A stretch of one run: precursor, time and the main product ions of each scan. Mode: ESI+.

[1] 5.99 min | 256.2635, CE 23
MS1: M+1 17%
top (60-100%): 256.2633 | low (0-5%): 202.0781

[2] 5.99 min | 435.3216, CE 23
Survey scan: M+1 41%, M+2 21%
top (60-100%): 88.9781, 326.1591, 154.9292, 191.2350, 421.8218, 197.8642

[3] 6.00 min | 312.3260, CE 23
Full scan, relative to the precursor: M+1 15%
top (60-100%): 312.3261 | low (0-5%): 228.9644

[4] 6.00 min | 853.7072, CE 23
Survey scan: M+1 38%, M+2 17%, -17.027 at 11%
top (60-100%): 117.0911, 175.1327 | high (25-60%): 233.1755, 541.3961, 184.0739, 228.9696 | mid (5-25%): 747.5609, 332.8082

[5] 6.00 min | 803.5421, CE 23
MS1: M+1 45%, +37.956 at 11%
top (60-100%): 413.2662, 184.0733 | high (25-60%): 785.5861 | mid (5-25%): 107.9669, 235.2159, 659.2628, 698.1580, 370.4461, 743.7584, 203.8642, 126.0507, 403.4502

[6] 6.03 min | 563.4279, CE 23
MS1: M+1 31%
top (60-100%): 563.4274 | low (0-5%): 397.3300

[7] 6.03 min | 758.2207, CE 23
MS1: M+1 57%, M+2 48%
top (60-100%): 299.0618, 429.0884, 184.0733 | high (25-60%): 355.0696, 503.1073, 281.0507, 415.0363, 359.0283, 239.0950 | mid (5-25%): 221.0842, 225.0433, 341.0184, 149.0450, 167.0559, 758.2256, 369.1214, 295.1036, 88.9779 | low (0-5%): 561.1649, 267.7328, 178.9135, 403.0113

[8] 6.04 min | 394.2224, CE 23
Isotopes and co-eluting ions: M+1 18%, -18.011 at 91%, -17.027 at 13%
top (60-100%): 202.0894, 228.9638 | high (25-60%): 251.0900, 172.1047, 198.2256, 93.0351, 391.1806, 74.0077

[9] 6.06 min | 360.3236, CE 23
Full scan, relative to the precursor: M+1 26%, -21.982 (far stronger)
top (60-100%): 360.3234

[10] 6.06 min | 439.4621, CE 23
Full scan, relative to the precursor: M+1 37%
top (60-100%): 383.0885, 55.9678, 125.8888, 191.9498, 78.8921

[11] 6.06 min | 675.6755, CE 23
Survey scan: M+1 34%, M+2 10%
top (60-100%): 184.0733 | high (25-60%): 89.0599 | mid (5-25%): 434.7622, 76.1053, 130.0477, 642.4946, 325.8187, 211.1690, 392.3953, 141.1308, 410.2890

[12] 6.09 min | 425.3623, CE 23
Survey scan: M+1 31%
top (60-100%): 425.3652 | mid (5-25%): 155.1431, 81.0699, 127.1117 | low (0-5%): 57.0699, 183.1748, 95.0855, 71.0855, 99.0807, 85.1013, 109.1012, 137.1327, 202.0892, 79.0544, 83.0856, 121.9717, 67.0543, 219.2667, 97.1013, 58.0790, 275.0508, 371.9086

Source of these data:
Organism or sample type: Homo sapiens
MS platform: Thermo Orbitrap Exploris 240
Run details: strain: HFF-hTERT fibroblasts; treatment: mock infection; time: 24 hours post infection; material: cultured fibroblast cells; infection status: Uninfected
Project: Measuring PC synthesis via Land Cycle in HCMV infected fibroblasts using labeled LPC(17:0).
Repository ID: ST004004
